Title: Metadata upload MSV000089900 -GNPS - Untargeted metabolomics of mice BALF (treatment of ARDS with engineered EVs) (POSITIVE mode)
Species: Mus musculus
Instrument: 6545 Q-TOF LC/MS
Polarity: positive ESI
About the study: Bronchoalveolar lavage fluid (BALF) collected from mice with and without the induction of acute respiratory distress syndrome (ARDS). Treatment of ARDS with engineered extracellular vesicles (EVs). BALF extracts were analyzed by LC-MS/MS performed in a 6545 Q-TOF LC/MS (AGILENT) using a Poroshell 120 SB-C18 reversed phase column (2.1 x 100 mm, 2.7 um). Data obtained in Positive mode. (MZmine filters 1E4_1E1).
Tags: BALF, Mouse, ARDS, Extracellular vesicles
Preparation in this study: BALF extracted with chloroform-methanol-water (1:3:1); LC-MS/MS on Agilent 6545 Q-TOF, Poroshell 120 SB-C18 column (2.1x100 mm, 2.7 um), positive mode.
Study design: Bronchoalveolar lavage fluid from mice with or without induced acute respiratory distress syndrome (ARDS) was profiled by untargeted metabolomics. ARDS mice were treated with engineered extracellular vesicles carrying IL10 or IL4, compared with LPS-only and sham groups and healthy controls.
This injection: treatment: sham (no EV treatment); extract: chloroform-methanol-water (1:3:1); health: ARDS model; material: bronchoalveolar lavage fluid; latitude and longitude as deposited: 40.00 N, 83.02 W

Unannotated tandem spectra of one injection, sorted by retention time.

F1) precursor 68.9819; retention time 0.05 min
54.4860 100

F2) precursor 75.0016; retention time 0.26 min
56.9636 100

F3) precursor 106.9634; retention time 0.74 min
97.9552 9
91.0912 1
89.0166 34
88.9816 12
88.9519 78
77.0177 52
75.0015 32
74.9281 4
70.9798 100
62.9786 2
60.9862 52
59.9291 10
59.0065 62
56.9629 3

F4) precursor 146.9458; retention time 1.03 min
130.0868 10
129.0124 34
128.9640 7
128.9485 8
128.9332 5
118.9428 43
115.0295 1
114.9873 100
110.9601 12
102.9492 8
101.1027 2
101.0439 2
101.0084 49
100.9310 11
97.0985 6
86.9928 6
86.9067 3
84.9592 2
84.0773 3
68.9821 1
56.9402 11

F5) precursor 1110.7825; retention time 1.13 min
1102.2997 3
1096.0436 2
1095.9675 26
1095.8978 46
1095.4474 1
1095.2817 100
1088.6522 42
1088.3717 7
1088.1232 22
1087.6610 25
1087.5580 12
1087.1224 9
1081.1976 7
1080.3242 23
1079.9519 30
1078.9001 16
1065.2230 2
1064.5922 20
1063.6246 3
1050.5977 18
1049.2689 14
1042.8392 3
1037.3036 11
963.9064 9
954.4777 4
790.0964 3
522.8887 17
492.7755 5

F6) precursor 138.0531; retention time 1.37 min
138.0523 100
94.0673 14
92.0856 1
92.0489 4
80.9481 18
53.0622 1
53.0358 9

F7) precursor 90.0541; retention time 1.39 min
90.0555 100
55.0539 76

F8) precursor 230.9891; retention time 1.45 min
186.1273 61
127.0307 100
115.0356 53

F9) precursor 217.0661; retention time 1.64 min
217.0669 100
198.9000 10
180.9008 29
98.9161 20

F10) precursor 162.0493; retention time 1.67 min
162.0517 100
103.0369 78
102.0844 12
84.9721 6
84.9563 22
84.0439 61
82.9440 30
60.0789 87

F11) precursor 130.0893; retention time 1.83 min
130.0860 14
112.0849 20
84.0799 100
74.0248 8
70.0646 53

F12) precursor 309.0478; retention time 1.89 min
252.9151 1
244.8890 3
219.0149 26
218.9492 3
218.9273 7
210.9797 5
205.0259 2
201.0089 8
200.9154 2
192.9607 1
174.9889 12
173.0814 1
173.0111 100
172.9119 2
164.9786 7
154.9959 1
146.9964 5
145.0151 6
135.0013 31
129.0282 1
128.9856 99
100.9895 17
80.9476 4

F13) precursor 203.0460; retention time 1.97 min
194.9984 3
175.0439 13
157.0326 32
155.0003 4
139.0228 79
135.0033 22
113.0591 2
113.0197 100
111.9724 3
103.0237 5
85.0118 59
60.0802 5

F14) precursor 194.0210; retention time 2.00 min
194.0217 100
136.0772 4
135.0873 2
135.0401 70
130.9821 13
129.9853 10
115.9521 10
115.0058 19

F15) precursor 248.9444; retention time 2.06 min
248.9427 25
230.9396 17
194.9647 41
164.9814 30
159.0137 100
158.9101 27
157.0315 11
152.9903 3
152.9454 29
137.0071 9
136.9705 2
136.9284 64
131.0240 53
130.9900 19
113.0047 59
112.9562 25
99.0003 6
98.9734 43
94.9980 20
80.9650 9
80.9494 54

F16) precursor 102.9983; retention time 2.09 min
102.9991 31
88.9521 3
84.9593 100
75.0017 1
74.9289 1
70.9790 3

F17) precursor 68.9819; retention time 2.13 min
68.9822 100
59.9654 18
58.9684 16
55.2293 6

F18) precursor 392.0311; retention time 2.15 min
392.0281 14
374.8901 2
374.0189 36
364.6681 1
356.8322 1
327.8189 1
320.8401 5
298.8438 2
296.9305 4
296.8058 2
290.0892 9
276.8452 3
256.9758 6
242.8836 4
208.9533 2
184.9046 4
180.9013 10
180.0225 9
178.0740 6
164.9275 3
142.9465 8
136.0609 7
125.1135 2
125.0718 1
125.0434 2
124.9370 100

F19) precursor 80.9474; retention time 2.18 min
80.9474 100
60.9867 1

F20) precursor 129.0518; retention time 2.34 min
112.1001 12
97.0025 17
89.0158 12
83.1022 1
74.9280 6
69.0399 1
68.9962 100
56.9418 4

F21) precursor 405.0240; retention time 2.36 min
359.0361 1
300.9968 2
237.9953 1
236.9971 100
231.0014 1
220.0079 2
218.9845 2
212.9672 1
199.9884 5
190.9919 1
176.9751 2
174.9978 2
170.0196 1
169.0361 3
159.0056 1
156.9842 3
147.0038 11
132.9866 41
131.0051 4
103.0122 3

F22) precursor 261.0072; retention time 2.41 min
242.9520 13
228.9742 19
226.9836 8
211.0015 23
206.9802 37
196.9863 21
179.9994 14
171.0106 16
163.9671 13
155.0473 9
155.0216 11
154.9832 11
153.0020 65
137.0061 10
134.9914 21
127.0235 100
125.0064 26
122.0128 27
112.9708 12
111.0269 28
109.0141 27
101.0075 41
99.0255 19
83.0320 77
82.9958 8
81.0193 13
68.9829 16
65.0239 21

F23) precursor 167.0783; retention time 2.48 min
167.0760 41
149.9619 12
148.9595 7
140.9640 15
138.9635 42
121.0092 3
120.9787 6
120.9511 100
107.0061 18
104.9479 8
96.9947 7

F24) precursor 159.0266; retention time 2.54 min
159.0261 15
140.9517 5
123.0207 8
115.0600 24
113.0628 7
113.0198 74
113.0052 100
108.9738 38
102.0808 2
102.0534 14
97.0179 2
96.9959 19
87.0411 2
86.9918 78
82.9781 9
68.9811 70
56.9632 31
55.0540 32

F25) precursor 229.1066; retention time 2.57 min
210.9776 4
196.9882 11
192.8020 1
182.9251 3
182.9005 17
178.8800 6
174.9888 5
172.9329 9
171.1476 100
169.0996 1
169.0351 32
165.9601 1
161.0028 4
154.1218 3
153.1370 4
150.9077 6
142.0875 6
136.9300 26
120.9488 2
96.0778 18
84.9590 11
80.9461 11
74.9282 1
70.0627 18
60.0800 9
58.0643 5
56.9654 2

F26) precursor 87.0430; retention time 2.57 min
87.0434 100
69.9833 3
69.0258 1
68.9815 61
58.9515 5

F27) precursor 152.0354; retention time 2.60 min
133.9613 3
133.9261 33
124.0085 61
120.0062 10
116.9851 6
116.9385 100
115.9909 51
96.0014 28
59.0714 88

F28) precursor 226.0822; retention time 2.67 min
192.9128 61
181.9488 18
166.0529 79
144.9225 76
136.9311 100
118.9158 29
96.8591 4

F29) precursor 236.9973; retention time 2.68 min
236.9975 28
218.9229 22
201.0030 34
190.9290 11
174.9979 33
174.9469 19
172.9776 39
161.0820 10
146.9963 28
132.9868 100
120.9525 36
111.0749 31
103.0104 57
102.9425 10
93.0016 2
92.9781 23
84.9562 67

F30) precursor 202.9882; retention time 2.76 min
202.9856 94
185.0054 7
184.9730 4
169.0787 1
157.2013 2
157.1734 1
156.9796 100
138.9666 2
115.0148 1
110.9774 2

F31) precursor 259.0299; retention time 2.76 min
241.0078 7
240.9692 25
223.0064 100
220.8635 5
212.9733 18
197.0278 11
195.0114 75
194.9605 32
184.9314 6
170.8304 5
167.0899 7
167.0183 2
160.9752 4
159.0112 8
142.9626 5
141.0117 34
140.9240 7
129.0485 5
113.0072 21
112.9573 20
97.0506 1
97.0292 9
94.9969 16
82.9406 3

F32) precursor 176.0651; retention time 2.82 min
176.0637 100
117.0737 13
116.9309 27
116.0981 16
116.0719 12
84.9601 71
74.9311 17
62.9796 40
56.9660 43

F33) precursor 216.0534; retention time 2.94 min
216.0530 40
171.1585 3
170.9215 14
170.0952 2
170.0462 100
170.0131 7
153.9104 24
153.0172 24
142.0484 25
140.0365 51
124.0440 22
111.0030 1
110.9730 17
108.9730 3
108.9543 13
107.0157 8
98.9833 9
84.9592 26
72.0427 18
56.9637 25
55.9807 24

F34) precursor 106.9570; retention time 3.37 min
106.9582 3
93.0087 5
89.0191 24
88.9516 17
88.9072 8
78.9829 2
78.9517 8
77.0163 13
75.0410 1
75.0021 100
74.9303 84
73.0123 2
70.9873 11
70.9787 12
60.9867 3
59.0066 48

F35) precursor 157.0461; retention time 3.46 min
139.0854 19
124.9239 59
121.0476 19
120.9918 5
120.9526 100
112.0762 84
102.9392 25
98.9830 62
92.8979 9
84.0701 16

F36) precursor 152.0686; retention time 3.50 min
152.0690 100
134.9283 1
134.8847 12
126.9800 1
126.9572 9
121.9171 10
106.0619 3
63.9388 1

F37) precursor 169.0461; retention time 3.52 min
140.9512 4
136.9728 1
136.9308 100
133.0222 10
125.9353 12
122.9498 9
121.0284 1
121.0094 7
120.9524 5
119.0091 17
118.9952 5
118.9595 1
118.9191 67
112.9698 7
106.9506 3
105.1046 1
99.9152 2
95.0076 11
94.9555 3
92.9689 10
90.9760 4
90.9070 2
85.0751 2
79.0396 9
68.9817 12
60.9865 3

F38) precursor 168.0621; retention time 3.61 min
168.0632 100
151.1348 1
151.0962 30
151.0360 7
150.0384 23
147.0038 3
140.0254 1
140.0029 10
136.9298 3
97.0260 6
92.1289 1
88.9972 6
72.8962 1

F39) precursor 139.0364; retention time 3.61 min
122.0244 5
121.0397 5
120.9520 16
107.0244 30
95.0301 9
93.0117 7
92.9009 16
90.9919 13
88.9520 11
82.9372 10
80.9480 23
74.9702 3
74.9299 100
59.0041 15
55.9335 5
51.0228 15

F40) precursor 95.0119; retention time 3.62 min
92.9892 60
76.9947 23
76.9280 100
64.9977 18
56.9631 32

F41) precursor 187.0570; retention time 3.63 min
187.0574 7
168.9916 10
168.9501 3
160.9046 5
156.9889 13
155.0004 34
154.9737 7
150.9871 10
150.9431 6
143.0269 7
141.0241 8
136.9756 12
136.9308 100
130.9598 5
124.9645 9
122.9506 3
118.9618 13
118.9212 27
111.0106 33
97.0310 7
86.0943 3
84.9572 12
82.9794 5
76.9268 7
74.9309 19
70.9783 4
58.9592 4
56.9638 9

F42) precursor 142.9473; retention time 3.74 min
142.9471 100
136.9280 1
133.9771 4
130.0281 4
125.0215 3
124.9949 5
124.9612 7
124.9367 4
110.9483 4
107.0234 4
106.9606 5
100.0337 2
68.9938 3

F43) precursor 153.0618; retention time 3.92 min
136.9257 3
136.0374 100
134.9374 6
134.9094 4
122.9664 30
121.0020 7
120.9849 7
120.9541 53
116.9321 7
110.0586 7
105.0070 17
104.9574 22
102.9965 14
102.9405 31
97.9566 11
93.0324 7
92.9016 8
88.9533 27
88.9087 3
84.9611 11
80.0487 15
76.9624 3
73.0041 10
72.9848 5
60.9855 5
59.0739 11
59.0056 9
56.9654 12

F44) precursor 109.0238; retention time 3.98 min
109.0236 100
107.0029 9
99.9505 8
95.0069 9
90.9799 33
80.9902 2
79.0580 1
79.0124 18
76.9937 2
76.9270 33
74.9311 1

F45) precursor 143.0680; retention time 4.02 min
143.0647 20
136.9298 8
110.9788 56
107.0265 5
107.0085 10
106.9885 71
99.8979 5
99.0280 4
98.9838 100
98.0615 46
93.8884 2
92.9749 25
92.9489 26
83.0567 4
83.0080 82
82.9440 22
74.9318 65
70.0004 9
69.0684 72

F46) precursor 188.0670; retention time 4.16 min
188.0679 100
154.9785 49
144.0990 16
144.0639 51
142.9482 38
130.0651 18
102.9468 44
84.9580 17
73.9447 26

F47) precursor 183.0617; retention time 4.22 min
152.8973 14
146.9519 15
137.0853 4
137.0053 2
136.9623 5
136.9295 100
132.9025 9
132.8884 8
125.0526 2
125.0226 14
122.0288 14
118.9621 15
118.9199 81
117.0286 3
108.9850 24
103.0097 22
84.9945 2
84.9590 21
74.9315 29
56.9996 1
56.9640 38

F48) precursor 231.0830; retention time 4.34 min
231.0822 100
213.1742 21
212.8997 14
200.0000 10
199.0581 8
198.9295 4
196.8517 7
194.9348 18
194.9059 13
194.8530 3
187.0497 3
182.9768 21
182.9371 41
181.0111 6
180.9745 66
180.9058 8
170.9590 13
170.9094 13
170.1180 7
166.9562 17
152.8989 28
151.0237 2
150.9595 52
138.9625 4
129.0735 4
85.0626 4
85.0261 19
84.9583 16

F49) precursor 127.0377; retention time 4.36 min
124.9909 12
110.0221 8
109.0240 46
108.9408 7
107.0041 2
100.9528 4
99.0441 4
95.0592 2
95.0087 100
94.9655 5
94.9389 16
92.9922 42
89.0166 5
82.9722 3
82.9597 9
81.0715 4
81.0418 12
79.0141 98
77.0150 15
76.9975 73
75.0010 14
64.9983 7
64.9528 9
62.9826 22
58.9522 7
56.9609 4
55.0180 10
53.0365 9

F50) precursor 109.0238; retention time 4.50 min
109.0242 100
95.0059 4
91.0580 1
90.9778 23
84.9585 11
81.0345 6
80.9462 1
79.0136 14
77.0157 2
76.9262 14

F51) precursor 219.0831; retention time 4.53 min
209.9189 4
209.8903 31
201.0714 100
200.9341 15
195.8734 24
183.0784 52
183.0035 10
182.9694 54
182.9066 38
180.8956 10
172.9862 44
172.9326 34
168.8782 14
160.9310 10
158.9477 14
156.9453 38
155.0042 5
136.9338 49
131.9538 7
131.9302 58
128.0241 12
120.9653 26
118.9212 35
90.9782 32
82.9440 22
78.9216 16
70.0760 14
56.9647 22
